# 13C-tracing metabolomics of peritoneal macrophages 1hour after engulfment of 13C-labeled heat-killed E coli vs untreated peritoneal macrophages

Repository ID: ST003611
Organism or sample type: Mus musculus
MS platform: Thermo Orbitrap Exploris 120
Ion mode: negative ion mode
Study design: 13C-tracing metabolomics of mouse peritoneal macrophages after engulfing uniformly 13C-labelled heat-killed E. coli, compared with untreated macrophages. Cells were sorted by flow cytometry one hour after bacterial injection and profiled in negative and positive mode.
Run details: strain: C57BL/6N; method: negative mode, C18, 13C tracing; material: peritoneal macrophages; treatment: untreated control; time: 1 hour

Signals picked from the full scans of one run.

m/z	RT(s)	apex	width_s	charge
118.927	162	1.9e6	33	-
80.917	163	1.3e6	5	-
126.965	163	9.6e5	6	-
325.184	163	1.4e7	76	-
248.080	163	1.4e6	81	2
158.939	164	3.6e6	20	-
583.513	164	1.5e6	2	1
253.217	164	5.1e6	2	1
340.203	164	1.6e6	76	1
738.508	164	1.0e6	4	1
112.986	165	4.2e6	5	-
609.529	165	1.6e6	2	1
80.917	165	1.2e6	6	-
78.919	165	1.1e6	3	-
279.233	166	6.3e6	2	1
571.513	167	1.4e6	2	1
241.217	167	4.6e6	2	1
862.553	168	1.0e6	5	-
116.929	168	5.3e7	3	-
78.919	168	1.2e6	3	-
861.550	169	2.5e6	4	-
835.534	169	1.5e6	5	1
241.217	170	9.9e6	2	1
114.934	170	2.8e6	4	-
571.513	170	2.8e6	2	1
145.963	171	3.0e6	3	-
117.929	172	5.9e6	3	-
116.929	172	5.2e7	2	-
145.963	172	2.6e6	1	-
112.986	173	4.4e6	2	-
158.939	173	3.9e6	13	-
723.517	173	1.4e6	29	-
145.963	173	3.1e6	1	-
78.919	174	1.2e6	5	-
126.965	174	1.0e6	15	-
117.929	174	6.1e6	2	-
159.066	175	9.7e5	1	-
145.963	176	3.2e6	1	-
80.917	176	1.3e6	6	-
116.929	176	5.0e7	2	-
117.929	176	5.9e6	2	-
861.550	177	3.0e6	5	1
722.513	177	2.8e6	30	-
537.384	177	1.2e6	76	-
117.929	177	5.8e6	3	-
145.963	177	3.0e6	2	-
116.929	178	4.7e7	1	-
78.919	179	1.2e6	5	-
114.934	180	2.7e6	2	-
311.296	180	1.4e6	3	1
78.919	180	1.1e6	1	-
536.381	181	4.0e6	76	-
80.917	181	1.2e6	7	-
145.963	181	3.1e6	1	-
136.892	181	1.9e6	1	-
65.059	181	1.3e6	1	-
116.929	182	6.3e7	1	-
158.939	182	4.6e6	2	-
729.626	182	3.7e6	2	1
145.963	182	2.9e6	6	-
587.339	182	1.6e6	12	1
495.318	182	1.3e6	2	1
301.238	182	1.0e6	2	1
255.233	182	3.6e8	2	1
585.528	182	4.3e7	2	1
365.265	182	2.7e7	66	1
511.473	182	1.9e7	2	1
351.221	182	8.7e6	2	1
117.929	182	7.2e6	3	-
114.934	182	3.6e6	4	-
65.059	182	2.3e6	1	-
291.210	182	1.3e6	2	1
355.158	182	1.1e6	2	-
116.929	183	6.0e7	2	-
134.895	183	6.6e6	22	-
136.892	183	2.2e6	10	-
417.341	183	1.2e6	4	1
116.929	184	5.0e7	1	1
117.929	184	6.0e6	4	-
740.524	184	3.4e6	4	1
887.565	184	9.8e5	5	1
281.249	185	2.6e7	2	1
611.544	185	3.8e6	2	1
377.237	185	1.1e6	2	1
112.986	185	4.2e6	9	1
116.929	186	4.9e7	3	-
80.917	186	1.3e6	9	-
78.919	186	1.2e6	4	-
126.965	189	1.0e6	2	-
533.406	190	5.7e6	32	1
236.096	190	3.5e6	30	-
116.929	190	4.8e7	3	-
114.934	190	2.7e6	5	-
116.929	191	4.5e7	1	-
145.963	192	2.9e6	4	-
269.249	192	2.6e6	3	1
701.594	192	1.0e6	32	-
114.934	195	2.5e6	7	-
118.927	195	1.5e6	3	-
112.986	196	4.2e6	16	-
136.892	196	1.9e6	3	-
269.249	197	6.9e6	2	1
599.544	197	1.0e6	2	1
118.927	197	1.5e6	4	1
116.929	198	4.8e7	7	-
80.917	199	1.3e6	15	-
158.939	200	4.6e6	24	-
747.518	200	2.3e6	6	-
136.892	201	1.5e6	1	-
116.929	201	4.6e7	1	-
145.963	203	3.0e6	5	-
136.892	204	1.5e6	1	-
116.929	206	4.6e7	2	-
118.927	206	1.5e6	3	-
136.892	207	1.5e6	2	-
145.963	207	2.8e6	3	-
112.986	207	3.9e6	14	-
78.919	207	1.2e6	2	-
116.929	208	4.7e7	2	-
80.917	208	1.2e6	2	-
78.919	209	1.2e6	4	-
80.917	211	1.2e6	6	-
136.892	212	1.5e6	1	-
116.929	213	5.4e7	1	-
145.963	214	2.9e6	2	-
343.171	214	1.1e6	31	-
158.939	214	6.8e6	8	-
572.482	214	1.0e6	8	1
116.929	214	8.8e7	3	-
117.929	215	8.6e6	13	-
341.174	215	3.3e6	29	1
126.965	215	1.0e6	13	-
114.934	215	4.9e6	3	-
145.963	216	3.0e6	3	-
135.895	216	1.9e6	2	1
78.919	216	1.1e6	5	-
283.264	216	2.3e8	3	1
509.362	216	1.7e7	57	1
158.939	216	1.2e7	3	1
379.252	216	7.7e6	4	1
319.241	216	5.0e6	2	1
275.054	216	2.5e6	8	1
383.190	216	1.6e6	2	1
523.349	216	1.2e6	4	1
567.536	217	1.3e7	2	1
613.560	217	1.1e7	3	1
136.892	217	6.2e6	6	-
757.657	217	1.8e6	3	1
445.372	217	1.4e6	4	-
116.929	217	1.2e8	2	-
134.895	217	1.9e7	6	-
653.459	217	1.1e6	15	-
117.929	217	1.4e7	3	-
114.934	217	6.2e6	7	-
118.927	217	3.4e6	10	1
80.917	218	1.3e6	3	-
159.939	218	1.4e6	10	-
678.553	219	1.2e6	47	-
117.929	220	1.3e7	4	1
677.550	220	2.8e6	36	-
679.546	220	1.0e6	32	-
112.986	221	1.8e6	2	-
101.024	222	1.4e6	4	-
97.066	222	1.0e6	6	-
159.066	222	2.3e6	5	1
87.009	222	1.3e6	7	-
239.078	222	1.6e6	7	-
173.046	222	1.4e6	11	-
128.035	222	1.3e6	2	-
329.288	222	1.1e6	3	1
88.004	222	2.7e6	2	-
748.529	222	2.0e6	4	1
141.017	222	1.6e6	2	-
863.566	222	1.5e6	2	1
131.035	222	1.3e6	5	-
473.385	222	1.3e6	4	1
215.092	222	1.2e6	5	1
116.929	223	7.7e7	1	-
788.545	223	3.5e6	2	1
103.040	223	1.9e6	3	-
834.529	223	1.6e6	2	1
155.002	223	1.5e6	4	-
810.529	223	1.4e6	2	1
221.121	223	1.3e6	7	1
786.529	223	1.3e6	2	1
760.513	223	1.2e6	1	1
700.529	223	9.9e5	3	1
390.313	223	7.3e6	6	1
129.056	223	1.2e6	7	1
533.406	223	9.4e6	5	1
375.294	223	8.0e6	2	1
519.391	223	3.6e6	2	1
365.219	223	2.8e6	5	1
761.582	223	2.2e6	4	1
305.197	223	2.1e6	5	1
701.594	223	1.8e6	4	1
818.592	223	1.5e6	3	1
391.306	223	1.2e6	6	1
351.203	224	1.2e6	2	1
187.098	224	1.1e6	4	1
89.024	225	1.5e6	4	-
141.017	225	1.0e7	2	1
127.001	225	2.0e6	2	1
145.051	225	1.6e6	4	-
194.906	225	2.7e6	1	-
198.897	225	2.2e6	1	-
196.902	225	1.1e6	1	-
171.103	225	1.1e6	6	1
145.963	226	2.7e6	2	-
276.875	226	2.0e6	2	-
136.892	226	1.6e6	1	-
200.893	226	1.1e6	2	-
96.960	226	1.3e6	2	-
134.895	227	5.5e6	2	-
116.929	227	6.9e6	3	-
136.892	227	1.8e6	5	-
134.895	227	5.6e6	3	-
145.963	228	2.6e6	5	-
134.895	229	4.3e6	2	-
116.929	231	8.2e6	1	1
194.906	231	7.1e6	4	-
116.929	231	8.1e6	2	1
195.906	231	1.2e6	8	1
134.895	232	3.1e6	1	-
134.895	232	3.7e6	3	-
145.963	232	2.5e6	2	-
134.895	234	2.6e6	1	-
134.895	235	2.7e6	3	-
116.929	235	7.7e6	2	-
216.854	237	9.8e5	11	-
194.906	238	5.3e6	1	-
116.929	238	7.3e6	2	-
145.963	239	2.5e6	4	-
134.895	239	1.8e6	1	-
116.929	240	7.0e6	4	-
145.963	240	2.5e6	2	-
134.895	241	1.5e6	3	-
141.017	242	1.3e6	3	-
116.929	244	5.8e6	5	-
141.017	244	2.4e6	2	-
141.017	245	2.8e6	3	-
194.906	245	5.2e6	2	-
145.963	246	2.4e6	2	-
145.963	248	2.4e6	2	-
194.906	250	3.7e6	5	-
116.929	251	4.7e6	1	-
116.929	253	4.5e6	2	-
141.017	255	1.5e6	2	-
141.017	257	1.4e6	3	-
194.906	260	2.9e6	2	-
194.906	261	3.0e6	2	-
116.929	262	3.9e6	6	-
80.917	263	9.6e5	2	-
141.017	264	1.3e6	2	-
194.906	269	2.7e6	3	-
116.929	270	3.6e6	4	-
194.906	272	2.5e6	1	-
80.917	274	9.7e5	4	-
194.906	274	2.5e6	11	-
202.079	278	1.5e6	28	-
116.929	283	3.1e6	2	-
202.079	283	1.4e6	1	-
194.906	284	2.0e6	1	-
194.906	286	2.1e6	5	-
116.929	289	3.2e6	5	-
116.929	289	3.0e6	1	-
116.929	292	3.1e6	3	-
116.929	296	3.1e6	3	-
116.929	298	2.9e6	2	-
116.929	300	2.8e6	1	-
